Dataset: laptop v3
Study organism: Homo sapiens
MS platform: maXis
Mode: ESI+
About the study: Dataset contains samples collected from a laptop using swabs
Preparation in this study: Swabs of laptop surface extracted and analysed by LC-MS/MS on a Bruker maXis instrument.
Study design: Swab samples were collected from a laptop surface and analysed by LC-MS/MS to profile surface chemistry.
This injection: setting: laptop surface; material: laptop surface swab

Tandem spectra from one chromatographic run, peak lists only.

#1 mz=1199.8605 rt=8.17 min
179.1655 = 6
226.9522 = 7
320.8535 = 6
375.3044 = 6
445.2187 = 6
458.5158 = 6
513.2600 = 6
634.3195 = 6
691.2460 = 6
858.0325 = 6
1031.4785 = 6
1181.4696 = 6
1190.5498 = 6
1195.0074 = 6
1195.8458 = 6
1197.0820 = 9
1197.8457 = 11
1199.8608 = 1000

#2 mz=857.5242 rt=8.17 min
226.9477 = 36
441.3134 = 46
442.2957 = 33
515.3704 = 35
516.3640 = 40
599.4365 = 35
690.4673 = 33
817.5286 = 43
822.5394 = 48
826.5286 = 40
854.5855 = 34
854.9114 = 35
855.0659 = 46
855.5709 = 81
855.6095 = 75
855.9045 = 54
855.9796 = 38
857.5242 = 1000

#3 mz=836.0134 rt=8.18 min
158.9607 = 18
225.1838 = 17
226.9540 = 25
262.1330 = 17
362.9259 = 40
609.4555 = 16
773.5486 = 17
788.9187 = 17
801.5380 = 25
831.6088 = 21
832.4075 = 17
832.5187 = 17
832.5701 = 35
832.6061 = 34
833.5566 = 72
834.0421 = 30
834.4156 = 17
836.0118 = 1000

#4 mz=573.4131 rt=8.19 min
291.1837 = 31
315.1587 = 21
317.1732 = 1000
318.1765 = 185
319.1814 = 50
320.1897 = 22
571.3915 = 36
571.4555 = 54
573.4171 = 123

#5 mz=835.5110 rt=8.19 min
226.9558 = 55
362.9279 = 25
430.9080 = 22
611.4238 = 27
760.1491 = 20
763.5629 = 22
805.5197 = 22
831.5374 = 29
831.5866 = 57
832.1672 = 23
832.5641 = 48
832.8845 = 25
833.0452 = 34
833.0926 = 21
833.3944 = 26
833.5645 = 50
833.5729 = 70
835.5130 = 1000

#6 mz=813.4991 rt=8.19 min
365.1392 = 24
366.1295 = 17
471.3442 = 16
504.2898 = 16
611.4173 = 25
611.9271 = 22
677.4520 = 18
780.0076 = 15
809.5550 = 18
809.6351 = 35
810.3923 = 15
810.5464 = 27
810.5861 = 18
810.6216 = 22
810.8929 = 24
811.0400 = 39
811.5309 = 48
813.4981 = 1000

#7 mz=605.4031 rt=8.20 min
82.8900 = 107
133.0641 = 273
174.1757 = 111
179.0697 = 357
189.0488 = 211
207.0676 = 291
225.0755 = 344
226.9585 = 111
311.2212 = 109
346.1984 = 135
347.1806 = 111
348.2151 = 111
433.2543 = 305
493.2840 = 184
545.3846 = 191
602.7561 = 109
603.4332 = 373
605.4038 = 1000

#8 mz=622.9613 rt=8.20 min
197.0729 = 412
261.1455 = 430
295.1883 = 307
330.2385 = 338
341.1384 = 276
345.1988 = 912
351.1898 = 298
577.7290 = 307
589.4150 = 316
590.0579 = 311
619.4230 = 645
619.5278 = 290
619.9102 = 535
620.4203 = 355
620.4792 = 469
621.1324 = 290
621.4361 = 1000
622.9585 = 369

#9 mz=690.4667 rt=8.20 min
129.9835 = 44
226.9499 = 83
251.0928 = 61
267.1564 = 77
269.1064 = 68
308.1499 = 58
317.1670 = 48
319.1994 = 59
361.2281 = 58
362.9234 = 49
519.3215 = 45
628.4627 = 45
641.4505 = 45
647.7661 = 68
684.8564 = 60
687.4829 = 157
688.4838 = 235
690.4751 = 1000

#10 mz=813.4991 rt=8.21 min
226.9493 = 25
265.9662 = 26
294.9423 = 23
779.5255 = 36
805.1415 = 24
809.5903 = 25
809.6724 = 25
810.5297 = 47
810.5848 = 46
810.6315 = 46
810.8797 = 24
811.0207 = 30
811.3878 = 34
811.5399 = 51
811.5916 = 26
811.7139 = 28
811.7982 = 26
813.4973 = 1000

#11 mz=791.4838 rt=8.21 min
188.1014 = 14
226.9481 = 16
363.2087 = 16
363.2984 = 17
365.1330 = 14
505.3208 = 22
720.5007 = 16
785.0024 = 14
787.0484 = 15
787.5375 = 29
788.3641 = 26
788.5227 = 40
788.7935 = 14
789.0178 = 27
789.3676 = 18
789.5308 = 59
789.6653 = 20
791.4863 = 1000

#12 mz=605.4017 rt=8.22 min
133.0681 = 213
161.0608 = 397
179.0681 = 385
189.0535 = 225
207.0632 = 496
225.0759 = 445
303.1534 = 164
317.1644 = 176
321.1237 = 227
347.2218 = 154
433.2483 = 356
493.2633 = 269
537.3960 = 239
545.3771 = 694
546.3826 = 166
602.4589 = 247
603.4253 = 456
605.4064 = 1000

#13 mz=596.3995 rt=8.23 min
125.0973 = 76
173.1543 = 172
185.1346 = 79
195.1020 = 61
213.1091 = 180
214.1111 = 67
231.1974 = 91
277.1945 = 59
295.1946 = 80
316.1470 = 59
317.1714 = 947
318.1775 = 158
341.1644 = 70
343.2261 = 90
344.2118 = 59
573.8884 = 62
594.4251 = 69
596.4027 = 1000

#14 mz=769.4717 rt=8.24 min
91.0641 = 15
107.0783 = 15
158.9671 = 18
202.0193 = 15
226.9529 = 48
294.2122 = 15
362.9362 = 17
430.9080 = 24
498.8921 = 20
633.4351 = 16
703.4626 = 15
734.9572 = 15
765.5105 = 42
765.8349 = 15
766.5053 = 51
767.0103 = 62
767.5168 = 31
769.4731 = 1000

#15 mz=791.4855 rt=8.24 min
169.0910 = 27
226.9512 = 42
365.1298 = 33
420.8701 = 36
445.2314 = 27
447.2560 = 28
505.3177 = 31
537.4066 = 43
720.9337 = 27
757.5093 = 29
758.0243 = 53
771.7722 = 35
773.1538 = 26
787.5399 = 65
788.5486 = 159
789.0091 = 57
789.5628 = 99
791.4873 = 1000

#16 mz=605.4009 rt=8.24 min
133.0674 = 348
161.0563 = 186
207.0641 = 302
225.0739 = 415
226.0812 = 294
265.9796 = 199
319.1539 = 243
320.1524 = 202
347.2184 = 234
433.2570 = 253
490.3286 = 221
536.4066 = 199
537.3966 = 757
538.3950 = 334
545.3855 = 189
602.4238 = 337
603.4246 = 612
605.4075 = 1000

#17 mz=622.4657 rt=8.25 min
63.9796 = 91
173.0911 = 94
207.1321 = 86
217.0824 = 91
235.1412 = 93
237.1273 = 86
315.1520 = 84
335.1815 = 334
343.1680 = 99
350.2963 = 94
512.9314 = 86
537.4105 = 98
600.4009 = 94
619.3828 = 91
619.4512 = 436
620.4439 = 281
620.4888 = 185
622.4673 = 1000

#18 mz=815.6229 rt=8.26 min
68.8846 = 6
291.2352 = 7
317.1748 = 6
319.1894 = 6
335.1891 = 8
485.2782 = 6
503.2910 = 6
515.3384 = 8
561.3401 = 12
679.4578 = 6
777.4771 = 6
778.5384 = 6
811.4106 = 6
813.4882 = 11
813.5762 = 17
813.6018 = 13
814.0024 = 8
815.6212 = 1000

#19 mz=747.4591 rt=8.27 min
102.9662 = 21
537.3960 = 23
679.4866 = 22
679.5457 = 24
709.3999 = 29
743.5340 = 27
743.5450 = 37
743.5582 = 23
743.6392 = 20
744.3433 = 23
744.5055 = 80
744.8470 = 23
744.9913 = 43
745.1094 = 20
745.3838 = 36
745.5145 = 90
745.7844 = 27
747.4572 = 1000

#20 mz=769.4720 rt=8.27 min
226.9501 = 126
362.9218 = 69
421.2495 = 65
430.9204 = 73
485.2799 = 58
498.8902 = 62
662.5046 = 58
731.4512 = 70
735.5459 = 57
765.5493 = 112
766.0690 = 60
766.5193 = 92
766.8685 = 62
766.9406 = 65
767.0093 = 194
767.4880 = 90
767.6208 = 57
769.4715 = 1000

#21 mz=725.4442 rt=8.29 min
154.0610 = 22
420.2371 = 31
445.2506 = 22
517.3848 = 25
640.4445 = 78
640.9516 = 27
655.9130 = 22
659.4648 = 24
722.3082 = 37
722.4821 = 52
722.5321 = 38
722.6415 = 23
722.7110 = 23
722.8138 = 33
722.9706 = 62
723.4832 = 34
723.5480 = 30
725.4439 = 1000

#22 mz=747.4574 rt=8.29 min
337.1282 = 60
376.7302 = 62
382.2033 = 63
430.9102 = 71
517.3785 = 127
523.3630 = 70
679.5302 = 103
690.9885 = 70
713.4692 = 72
723.0478 = 66
743.5361 = 148
743.9648 = 128
744.0486 = 72
744.5114 = 119
744.9933 = 105
745.4532 = 112
745.5223 = 228
747.4604 = 1000

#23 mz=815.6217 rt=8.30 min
813.5802 = 7
814.0478 = 8
815.6219 = 1000

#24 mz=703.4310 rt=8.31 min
226.9509 = 76
274.1443 = 38
320.1474 = 82
362.9240 = 39
365.1358 = 66
418.2199 = 39
419.2440 = 47
430.9000 = 40
446.2661 = 41
634.4273 = 41
640.4456 = 76
640.9639 = 42
699.4854 = 41
700.4708 = 308
700.9553 = 70
701.3029 = 41
701.4895 = 473
703.4319 = 1000

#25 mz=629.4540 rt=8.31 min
115.1103 = 217
173.1537 = 1000
185.1336 = 222
214.1555 = 489
231.1955 = 455
233.1877 = 219
255.1524 = 304
311.2252 = 294
345.2007 = 400
346.2115 = 227
347.2171 = 246
371.2437 = 268
387.2699 = 296
487.3194 = 361
561.4068 = 268
609.0742 = 227
627.4218 = 301
627.4599 = 496

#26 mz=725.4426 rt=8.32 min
226.9493 = 182
267.1625 = 127
320.1433 = 119
445.2448 = 114
640.4474 = 323
640.9438 = 281
641.4525 = 190
655.4803 = 106
656.4581 = 122
685.4241 = 114
703.3422 = 109
721.4818 = 145
721.5372 = 304
722.5336 = 144
723.0009 = 144
723.5262 = 282
723.8181 = 155
725.4435 = 1000

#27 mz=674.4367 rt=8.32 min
265.9622 = 23
287.1428 = 30
317.1726 = 37
417.2174 = 64
418.2137 = 25
537.3967 = 50
538.4014 = 29
607.4473 = 28
640.2080 = 28
640.4451 = 1000
640.9455 = 728
641.1703 = 28
641.4493 = 354
641.9468 = 91
642.4504 = 40
671.4512 = 41
671.4999 = 51
672.4703 = 56

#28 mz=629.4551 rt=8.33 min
115.1109 = 292
117.0910 = 212
173.1535 = 1000
174.1570 = 256
185.1336 = 349
214.1542 = 300
231.1999 = 476
233.1776 = 164
345.2045 = 192
369.2590 = 248
371.2408 = 364
377.2288 = 203
387.2744 = 192
429.2819 = 277
487.3316 = 169
503.3740 = 229
543.3854 = 199
627.4601 = 343

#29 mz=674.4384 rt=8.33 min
223.0956 = 21
417.2242 = 27
537.3943 = 40
640.4445 = 1000
640.9435 = 689
641.4473 = 296
641.9492 = 107
642.4445 = 26
642.9410 = 21
671.4628 = 24
672.4424 = 26
672.4864 = 33

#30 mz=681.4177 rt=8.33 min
401.2307 = 88
612.4376 = 40
639.4468 = 34
640.4473 = 55
640.9405 = 75
641.4427 = 36
677.4345 = 39
677.5021 = 53
677.9613 = 74
678.1513 = 33
678.4537 = 100
678.5067 = 69
678.7882 = 40
678.9591 = 55
679.1072 = 44
679.4591 = 83
679.5389 = 34
681.4208 = 1000

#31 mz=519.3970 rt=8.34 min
95.0845 = 114
117.0747 = 93
155.8679 = 101
181.9465 = 89
201.1606 = 95
231.1392 = 120
233.1153 = 1000
234.1212 = 195
234.1539 = 99
235.1296 = 441
236.1481 = 180
261.1367 = 99
298.1469 = 95
407.2367 = 114
429.3308 = 118
430.9680 = 114
516.8693 = 97
517.3864 = 190

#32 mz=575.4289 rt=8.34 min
170.9340 = 86
227.1241 = 101
265.1448 = 88
289.1352 = 169
291.1485 = 128
301.1705 = 90
317.1715 = 209
319.1863 = 981
320.1883 = 218
361.1862 = 101
377.8040 = 101
447.2989 = 139
505.3844 = 90
545.3652 = 99
546.9080 = 86
572.7159 = 88
573.4150 = 228
575.4209 = 1000

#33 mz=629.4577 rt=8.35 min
115.1117 = 434
173.1548 = 1000
185.1357 = 314
231.1948 = 326
311.2183 = 168
345.2032 = 272
369.2603 = 311
371.2423 = 334
427.3025 = 174
429.2829 = 202
430.2867 = 139
445.3148 = 243
485.3484 = 181
487.3235 = 179
543.3885 = 234
625.9289 = 166
627.4223 = 147
627.4566 = 150

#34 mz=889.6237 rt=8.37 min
243.1204 = 70
331.1614 = 61
486.2899 = 65
498.7027 = 53
630.4027 = 73
631.4136 = 53
719.4835 = 60
747.5064 = 64
771.5692 = 54
829.5823 = 82
853.8626 = 60
856.5724 = 56
859.6234 = 64
885.5909 = 56
886.5823 = 73
886.6407 = 79
887.6292 = 157
889.6272 = 1000

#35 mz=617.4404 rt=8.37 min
205.0436 = 114
226.9572 = 142
231.1461 = 101
265.1005 = 87
291.2122 = 87
317.1691 = 130
331.2212 = 112
333.1707 = 435
345.2128 = 93
361.2343 = 98
409.1442 = 92
409.2327 = 92
502.3156 = 108
503.3219 = 101
614.4530 = 120
615.4139 = 271
615.4498 = 158
617.4382 = 1000

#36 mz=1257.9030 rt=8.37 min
158.9344 = 25
158.9607 = 22
226.9504 = 45
287.1546 = 22
309.1033 = 23
362.9291 = 28
405.9209 = 24
469.9383 = 26
549.9042 = 23
641.4583 = 23
662.4464 = 27
752.7734 = 23
760.8090 = 23
775.0195 = 28
800.6587 = 22
1031.7361 = 22
1119.2294 = 24
1257.9043 = 1000

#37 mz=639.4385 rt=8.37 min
211.0950 = 164
637.3958 = 180
637.8986 = 210
639.4386 = 1000

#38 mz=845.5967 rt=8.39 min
158.9613 = 27
163.9747 = 27
195.1019 = 25
261.1396 = 46
470.2744 = 29
587.3485 = 45
640.4516 = 58
645.4291 = 48
646.4355 = 30
647.4194 = 30
783.5619 = 35
808.5886 = 25
815.5679 = 36
841.5538 = 26
842.5742 = 37
843.5980 = 130
844.0923 = 40
845.5997 = 1000

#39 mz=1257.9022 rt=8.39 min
194.9297 = 25
226.9618 = 58
267.0432 = 39
357.1553 = 28
362.9279 = 33
634.9037 = 27
643.4526 = 25
648.3342 = 23
685.0451 = 29
767.7129 = 30
777.7562 = 23
825.5203 = 36
919.5329 = 27
921.9041 = 33
1013.8474 = 34
1250.9973 = 33
1254.2965 = 24
1257.9020 = 1000

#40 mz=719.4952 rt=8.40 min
221.0794 = 51
283.0216 = 82
402.7620 = 57
421.3317 = 52
433.2253 = 135
491.3673 = 53
640.4445 = 232
640.9418 = 334
647.5092 = 53
697.8289 = 53
699.1375 = 51
714.4198 = 52
716.4644 = 82
716.5416 = 164
716.8492 = 58
717.4916 = 317
717.6141 = 76
719.4926 = 1000

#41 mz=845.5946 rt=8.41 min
129.9855 = 54
165.0915 = 48
260.1759 = 42
265.9486 = 44
274.1500 = 61
315.1481 = 45
449.3394 = 92
516.4178 = 44
587.3620 = 177
645.4276 = 85
697.5226 = 54
782.6136 = 50
841.5844 = 62
842.0713 = 52
842.5922 = 57
843.5882 = 259
844.0926 = 170
845.5936 = 1000

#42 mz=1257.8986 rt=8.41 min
75.9921 = 29
191.1830 = 29
218.9265 = 30
226.9542 = 104
236.9801 = 32
385.2692 = 33
401.9443 = 36
470.9332 = 34
510.2234 = 29
565.2936 = 28
578.8907 = 28
741.8898 = 28
1025.4135 = 29
1092.6439 = 30
1173.7579 = 31
1255.6193 = 29
1255.8972 = 41
1257.8982 = 1000

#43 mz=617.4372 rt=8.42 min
52.0802 = 45
107.0885 = 41
189.0800 = 43
291.1537 = 41
304.2726 = 57
317.1729 = 80
331.1653 = 68
333.1698 = 260
334.1699 = 84
345.2011 = 52
359.1928 = 43
575.2318 = 41
596.4187 = 55
613.9180 = 42
614.4460 = 65
615.4189 = 113
615.4736 = 56
617.4362 = 1000

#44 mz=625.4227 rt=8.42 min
115.1102 = 107
173.1532 = 313
174.1520 = 86
185.1362 = 95
214.1550 = 131
226.9606 = 125
231.1949 = 114
272.1848 = 140
289.2360 = 108
311.2982 = 122
317.1651 = 93
341.2007 = 99
343.1768 = 105
369.2562 = 96
602.9100 = 112
622.4528 = 96
623.4603 = 271
625.4211 = 1000

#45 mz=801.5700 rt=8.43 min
158.9617 = 65
337.1761 = 34
373.2129 = 43
475.3046 = 39
486.3147 = 40
491.3103 = 33
516.2499 = 36
517.2747 = 56
533.3802 = 32
545.3428 = 35
601.3878 = 62
602.4025 = 36
645.4852 = 35
687.4865 = 34
799.0125 = 32
799.5487 = 72
799.6522 = 36
801.5686 = 1000

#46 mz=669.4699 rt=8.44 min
158.9642 = 91
226.9476 = 132
265.9665 = 88
315.1602 = 92
387.2074 = 90
417.2178 = 85
601.4628 = 113
631.3427 = 71
640.4432 = 828
640.9469 = 329
645.3909 = 80
646.4234 = 73
666.4592 = 80
666.9630 = 84
667.1196 = 93
667.4505 = 181
667.9508 = 119
669.4622 = 1000

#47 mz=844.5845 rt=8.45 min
167.1108 = 73
226.9502 = 112
319.1814 = 81
365.1349 = 132
529.3828 = 79
555.3575 = 77
559.3936 = 73
585.3412 = 79
773.5701 = 81
809.0431 = 78
841.5570 = 151
841.5739 = 106
841.5933 = 169
841.6599 = 86
841.7556 = 91
842.5543 = 134
842.8744 = 176
844.5799 = 1000

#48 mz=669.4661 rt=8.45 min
158.9627 = 33
226.9494 = 68
311.3029 = 33
361.2289 = 33
401.2293 = 59
417.2215 = 70
640.4471 = 196
640.9408 = 142
647.4508 = 33
647.7710 = 33
666.4907 = 45
666.7961 = 33
667.1375 = 54
667.4396 = 43
667.4819 = 85
667.5225 = 33
667.9644 = 36
669.4647 = 1000

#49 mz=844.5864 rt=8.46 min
167.0646 = 64
226.9518 = 69
265.9609 = 77
339.1507 = 65
353.0703 = 79
469.9167 = 102
508.9622 = 66
789.5495 = 87
806.2421 = 72
836.9900 = 69
840.5803 = 72
841.5519 = 193
841.5905 = 174
841.6362 = 88
842.0865 = 86
842.5853 = 202
843.0578 = 71
844.5864 = 1000

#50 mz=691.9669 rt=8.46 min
142.9292 = 87
158.9741 = 118
170.9108 = 89
226.9536 = 113
409.2416 = 89
435.2617 = 99
485.3531 = 99
548.8448 = 92
606.7070 = 90
623.3792 = 134
647.4269 = 95
656.3010 = 89
676.8558 = 89
688.4880 = 108
689.1196 = 93
689.5181 = 250
690.1071 = 95
691.9626 = 1000

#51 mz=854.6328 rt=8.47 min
226.9566 = 214
345.1957 = 111
499.3603 = 114
501.2733 = 113
569.2814 = 98
597.3992 = 96
602.3494 = 95
718.4913 = 101
785.5318 = 128
787.5448 = 133
817.5964 = 109
824.0509 = 98
850.5715 = 95
851.5717 = 212
852.5669 = 133
852.6040 = 194
853.1137 = 98
854.6340 = 1000

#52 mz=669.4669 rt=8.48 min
129.9885 = 15
226.9505 = 17
265.9623 = 11
283.2592 = 12
361.2224 = 11
385.1990 = 9
385.2417 = 9
417.2255 = 27
625.3979 = 10
640.4448 = 54
640.9412 = 20
647.4818 = 9
666.4841 = 13
666.9198 = 11
667.4693 = 10
667.4816 = 30
667.9591 = 9
669.4670 = 1000

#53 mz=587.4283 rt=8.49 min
135.0860 = 130
215.1184 = 144
235.1397 = 178
290.1646 = 191
301.1471 = 186
303.1506 = 137
306.1736 = 137
307.1879 = 171
312.3207 = 127
317.1741 = 1000
318.1752 = 186
319.1921 = 240
499.8488 = 132
563.0134 = 142
584.4562 = 169
585.4062 = 240
585.4703 = 707
587.4273 = 445

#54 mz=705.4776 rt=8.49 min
158.9670 = 82
226.9529 = 248
361.2366 = 69
362.9280 = 146
365.1343 = 173
419.2441 = 100
421.2501 = 78
623.9318 = 72
663.4513 = 109
669.4644 = 1000
669.9697 = 736
670.4695 = 388
670.9690 = 164
701.4985 = 81
702.4903 = 158
702.8022 = 102
703.5112 = 268
705.4787 = 604

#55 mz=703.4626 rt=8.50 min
158.9719 = 42
226.9529 = 242
261.1445 = 40
359.2325 = 40
361.2374 = 64
362.9251 = 56
417.2225 = 146
430.9160 = 87
445.2702 = 61
446.2478 = 42
669.4649 = 1000
669.9679 = 571
670.4693 = 391
670.9796 = 159
671.4685 = 73
699.4918 = 63
700.4910 = 65
701.4995 = 331

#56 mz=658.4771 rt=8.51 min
173.1507 = 1000
185.1304 = 307
214.1512 = 257
231.1984 = 449
272.1910 = 224
289.2389 = 216
317.1741 = 227
347.1516 = 244
347.2172 = 247
371.2413 = 216
401.2316 = 841
403.2510 = 219
485.3461 = 315
591.4460 = 331
655.4668 = 635
656.4553 = 260
656.5268 = 208
658.4742 = 649

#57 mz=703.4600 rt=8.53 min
226.9510 = 81
362.9146 = 24
362.9361 = 30
417.2258 = 37
418.2167 = 24
419.2608 = 23
430.9103 = 41
663.4490 = 34
668.4437 = 27
669.4642 = 1000
669.9658 = 568
670.4662 = 291
670.9709 = 110
671.4800 = 24
671.9739 = 25
700.4915 = 34
701.4962 = 83

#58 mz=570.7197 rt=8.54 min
118.9844 = 105
149.1305 = 91
158.9615 = 149
161.0163 = 82
183.0964 = 98
255.2028 = 89
275.1253 = 85
285.2699 = 112
303.2086 = 82
315.1565 = 472
316.1507 = 199
316.2750 = 117
325.2669 = 85
417.3315 = 298
505.3895 = 153
539.2994 = 92
568.0227 = 108
570.7184 = 1000

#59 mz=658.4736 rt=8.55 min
115.1115 = 226
173.1538 = 453
185.1357 = 172
214.1549 = 167
231.1960 = 199
311.2158 = 147
375.2091 = 114
387.2723 = 172
401.2297 = 1000
402.2345 = 186
429.2833 = 149
503.3629 = 111
543.3814 = 127
625.4218 = 137
654.9402 = 150
655.4415 = 136
656.9391 = 114
658.4696 = 299

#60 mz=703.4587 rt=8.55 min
226.9524 = 42
607.3901 = 23
669.4645 = 1000
669.9665 = 727
670.4671 = 297
670.9697 = 124
671.4717 = 31
700.4673 = 24
701.4919 = 55

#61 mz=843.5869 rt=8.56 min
158.9650 = 63
169.1035 = 41
209.1633 = 39
226.9482 = 42
601.4506 = 46
658.6861 = 38
664.6140 = 41
669.4979 = 42
669.9666 = 82
790.5263 = 38
824.2208 = 47
831.3147 = 41
840.5286 = 41
840.5753 = 62
840.6139 = 42
841.5888 = 101
841.6464 = 100
843.5905 = 1000

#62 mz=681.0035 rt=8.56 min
158.9613 = 304
173.1561 = 253
284.9138 = 346
362.2261 = 263
365.1341 = 471
366.1428 = 287
401.2272 = 820
402.2381 = 360
429.2701 = 301
615.4869 = 260
677.4653 = 384
677.5437 = 391
677.9513 = 1000
678.4711 = 983
678.9441 = 239
679.4792 = 453
679.5004 = 675
681.0035 = 412

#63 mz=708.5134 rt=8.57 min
327.0762 = 204
383.1392 = 494
439.2013 = 576
440.2081 = 281
495.2679 = 1000
496.2700 = 443
497.2762 = 117
551.3280 = 727
552.3257 = 210
607.3921 = 494
608.3984 = 135
663.4542 = 334
669.4670 = 120
670.4682 = 268
670.9692 = 442
671.4735 = 310
705.4827 = 189
706.5136 = 122

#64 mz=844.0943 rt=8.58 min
226.9529 = 100
263.1227 = 52
265.9620 = 84
362.9207 = 81
401.9435 = 54
559.3653 = 53
579.4468 = 55
587.3595 = 77
691.5969 = 53
732.9483 = 56
807.1581 = 62
814.5585 = 53
840.5801 = 97
841.5068 = 71
841.5786 = 182
841.6950 = 55
842.5848 = 100
844.0937 = 1000

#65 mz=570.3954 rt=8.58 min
66.0075 = 268
128.9519 = 199
158.9680 = 264
180.8330 = 176
200.9497 = 169
201.1273 = 218
226.9502 = 291
266.9942 = 199
315.2404 = 176
319.1839 = 268
470.3612 = 199
475.3575 = 169
505.3895 = 195
537.3675 = 314
556.3665 = 195
567.3716 = 287
568.8411 = 215
570.3887 = 1000

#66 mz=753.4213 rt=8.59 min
669.4654 = 1000
669.9676 = 696
670.4681 = 206
670.9705 = 133
685.4409 = 345
686.4398 = 241
687.4989 = 72
709.3812 = 831
710.3873 = 626
711.3800 = 609
712.3797 = 424
713.3854 = 85
718.4749 = 85
749.5212 = 127
750.5043 = 118
750.5179 = 148
751.5236 = 122
751.5349 = 85

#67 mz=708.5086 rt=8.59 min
327.0786 = 301
383.1402 = 551
384.1410 = 320
439.2004 = 813
440.2019 = 134
495.2668 = 1000
496.2644 = 408
551.3264 = 570
552.3246 = 234
553.3228 = 160
607.3938 = 528
608.3979 = 206
663.4561 = 223
664.4547 = 232
669.4612 = 240
670.4695 = 254
670.9699 = 273
671.4666 = 165

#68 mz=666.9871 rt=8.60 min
226.9496 = 803
663.4630 = 867
664.5494 = 936
666.9858 = 1000

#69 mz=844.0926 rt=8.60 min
226.9492 = 103
265.9558 = 36
267.1105 = 37
365.1347 = 56
437.2445 = 44
477.3146 = 36
530.9507 = 37
596.3188 = 35
669.5014 = 61
670.4634 = 53
775.6176 = 42
808.5767 = 38
840.5575 = 44
841.2859 = 45
841.5624 = 184
841.6797 = 64
842.5777 = 55
844.0925 = 1000

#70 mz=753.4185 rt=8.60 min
226.9517 = 114
669.4627 = 890
669.9661 = 556
670.4706 = 335
670.9642 = 77
685.4346 = 445
686.4390 = 294
687.4549 = 94
709.3783 = 1000
710.3813 = 687
711.3785 = 617
711.4563 = 108
712.3773 = 354
713.3812 = 152
749.5157 = 162
750.5328 = 113
751.2102 = 83
751.5385 = 102

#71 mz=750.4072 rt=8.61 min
209.1375 = 59
315.0539 = 59
317.0396 = 62
331.1455 = 146
387.2065 = 129
669.4633 = 416
669.9612 = 201
670.4744 = 76
670.9666 = 91
685.4304 = 101
693.3510 = 269
694.3387 = 113
695.3461 = 123
709.3805 = 1000
710.3843 = 459
711.3746 = 449
712.3829 = 238
748.5116 = 210

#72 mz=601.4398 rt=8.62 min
49.9554 = 46
125.0657 = 53
129.9859 = 76
153.0923 = 53
170.8037 = 55
226.9482 = 88
258.1381 = 46
265.9696 = 68
315.1625 = 105
317.1723 = 1000
318.1728 = 159
319.1885 = 131
347.2228 = 83
564.3751 = 48
577.4689 = 47
599.4282 = 91
599.4708 = 64
601.4446 = 324

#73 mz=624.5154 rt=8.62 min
117.9668 = 625
134.0979 = 591
134.9374 = 682
151.1108 = 523
153.0923 = 773
177.0869 = 523
195.0972 = 875
213.1160 = 557
232.9015 = 591
256.2260 = 546
281.1733 = 636
300.1651 = 546
313.2404 = 557
315.1613 = 579
317.1623 = 1000
367.2495 = 591
373.2410 = 659
602.7540 = 648

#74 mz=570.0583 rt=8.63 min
124.9101 = 134
158.9639 = 168
214.1559 = 116
226.9516 = 461
266.9735 = 112
273.2446 = 103
284.1351 = 107
345.2001 = 174
362.9183 = 145
490.3206 = 119
505.3847 = 356
538.3933 = 128
564.7341 = 110
567.3104 = 139
567.3997 = 148
567.4541 = 132
568.4328 = 107
570.0564 = 1000
